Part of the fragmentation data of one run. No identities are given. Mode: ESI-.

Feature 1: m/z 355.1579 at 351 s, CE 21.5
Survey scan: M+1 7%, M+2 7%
        m/z  Relative %
   355.1581         100
   322.9861           1
   311.1687           2
   297.7576           1
   228.0283           1
   140.8441           1
   116.9269           7
    51.0529           1

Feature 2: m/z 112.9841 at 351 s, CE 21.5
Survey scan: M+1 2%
        m/z  Relative %
   112.9841          10
    68.9942         100

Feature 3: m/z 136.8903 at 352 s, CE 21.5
        m/z  Relative %
   136.8904         100
   101.8977           3
    93.0445           5
    93.0329          10
    70.9580          13
    68.9686           3
    66.9043           3

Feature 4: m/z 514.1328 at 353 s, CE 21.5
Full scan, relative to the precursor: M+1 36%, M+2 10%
        m/z  Relative %
   432.1059          13
   410.4267          16
   374.2352          13
   355.1566          59
   200.8581          94
   199.8501          67
   188.9917          14
   107.0818          13
    99.9243         100
    72.0666          12

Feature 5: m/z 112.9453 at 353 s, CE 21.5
        m/z  Relative %
    69.3742           3
    68.9942         100

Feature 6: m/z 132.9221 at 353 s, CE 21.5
        m/z  Relative %
   132.9221          20
   116.9195           4
   115.9193         100
   100.9322           7

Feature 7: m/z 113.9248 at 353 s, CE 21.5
        m/z  Relative %
   113.9248         100
   104.8903           2
    97.9297          10
    81.0308           2
    69.9976          44
    68.9942          47

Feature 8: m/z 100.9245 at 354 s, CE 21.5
        m/z  Relative %
   100.9244         100
    69.9174           1

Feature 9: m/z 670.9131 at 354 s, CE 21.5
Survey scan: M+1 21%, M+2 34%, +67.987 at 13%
        m/z  Relative %
   332.9085          97
   322.9649         100
   143.0657          91
    53.0590          92

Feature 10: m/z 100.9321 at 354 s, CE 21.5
        m/z  Relative %
   100.9320         100
    86.1109           1
    60.8952           1

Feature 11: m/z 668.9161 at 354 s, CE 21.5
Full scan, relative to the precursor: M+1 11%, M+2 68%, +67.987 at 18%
        m/z  Relative %
   488.9570          79
   298.8604         100
   138.0550          85
   116.0279          83
    79.0912          89

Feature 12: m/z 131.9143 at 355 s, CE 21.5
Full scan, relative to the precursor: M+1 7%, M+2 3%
        m/z  Relative %
   115.9193         100
   100.9319           4
    99.9242          21

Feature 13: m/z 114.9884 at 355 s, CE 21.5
        m/z  Relative %
    99.9242         100
    97.9298          11
    92.9348           3
    68.9942          25

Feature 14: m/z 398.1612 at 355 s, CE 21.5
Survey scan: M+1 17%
        m/z  Relative %
   353.1633         100
   317.2285          10
   218.9687          20
   142.9275          35
   113.9246          30
    97.9296          40

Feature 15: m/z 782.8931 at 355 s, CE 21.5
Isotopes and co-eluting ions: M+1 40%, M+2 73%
        m/z  Relative %
   639.9978           4
   584.7391           4
   415.3638           3
   202.9178           4
   158.9744         100
   156.9798           5
   115.9193          46
   110.0429           3
   100.9320          14
    58.9614           3

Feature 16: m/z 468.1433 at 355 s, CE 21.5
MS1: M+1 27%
        m/z  Relative %
   436.3274           9
   355.1583          61
   212.9101         100
   174.3437           9
   140.2358           9
    71.1412          17
    71.1376          35
    71.1317           9
    54.8865           8
    50.2717           8

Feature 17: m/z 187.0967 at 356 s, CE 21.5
        m/z  Relative %
   187.0967         100
   159.8929          10
   143.8973           8
   142.9279           6
   142.8974           6
   125.0960          36
   113.9249          36
    99.9242          12
    98.9375          13
    97.9300          10

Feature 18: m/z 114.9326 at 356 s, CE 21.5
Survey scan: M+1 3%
        m/z  Relative %
   114.9327         100
    99.9243          75
    97.9298           9
    68.9942          24

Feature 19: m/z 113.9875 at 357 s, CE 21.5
        m/z  Relative %
   113.9875          20
    97.9298          23
    69.9975          88
    68.9942         100
    50.9785           3

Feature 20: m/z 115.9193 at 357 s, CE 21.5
        m/z  Relative %
   115.9192         100
    99.9243           9
    70.8106           2

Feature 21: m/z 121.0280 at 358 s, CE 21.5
        m/z  Relative %
   121.0282         100
   117.1063           3
   102.1065           3
    64.9111           3
    51.0722           3

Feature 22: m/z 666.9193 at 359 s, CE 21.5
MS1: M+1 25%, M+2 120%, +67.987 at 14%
        m/z  Relative %
   277.2725          20
    98.2570          24
    74.4065          19
    71.1055         100
    64.4048          18
    62.5909          19
    59.4222          18
    54.3734          19

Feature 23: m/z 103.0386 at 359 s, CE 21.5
        m/z  Relative %
   103.0386          25
   100.9245         100
    99.9245          21
    79.0865          16
    57.0330          87

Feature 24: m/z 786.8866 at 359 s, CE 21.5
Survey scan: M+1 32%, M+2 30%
        m/z  Relative %
   429.1195           4
   339.2072           4
   160.9747           6
   159.9749           6
   158.9744         100
   115.9193          43
   100.9321          15

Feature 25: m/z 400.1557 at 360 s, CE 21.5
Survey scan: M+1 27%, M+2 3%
        m/z  Relative %
   355.1581         100
   144.9222          42
   116.9271           4
   115.9192          37
   100.9322          13
    99.9243          56

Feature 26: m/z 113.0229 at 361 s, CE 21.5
        m/z  Relative %
    68.9942         100

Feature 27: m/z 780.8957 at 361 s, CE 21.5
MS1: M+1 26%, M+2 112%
        m/z  Relative %
   694.4962           3
   607.2598           3
   238.7449           3
   158.9743         100
   156.9799           9
   127.1103           3
   115.9192          44
   113.9249           3
   100.9319          16

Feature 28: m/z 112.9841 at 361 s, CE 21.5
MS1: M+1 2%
        m/z  Relative %
   112.9841          10
    68.9942         100

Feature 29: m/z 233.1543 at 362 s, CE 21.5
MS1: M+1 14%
        m/z  Relative %
   233.1542         100
   206.2952           2
   188.9421           2
   142.5074           1
   112.8577           1
   110.5533           1
    70.3775           5
    70.3731           8
    65.6837           2
    50.2591           2

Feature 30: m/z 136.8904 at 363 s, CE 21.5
        m/z  Relative %
   136.8905         100
    93.0444           9
    93.0332          19

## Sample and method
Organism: Solanum lycopersicum
Instrument: Thermo Q Exactive Plus Orbitrap
Method: C30 reversed phase, negative mode
Extract: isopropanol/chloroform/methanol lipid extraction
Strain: Moneymaker
Material: roots
Treatment: hypoxia (48 h waterlogging)
Title: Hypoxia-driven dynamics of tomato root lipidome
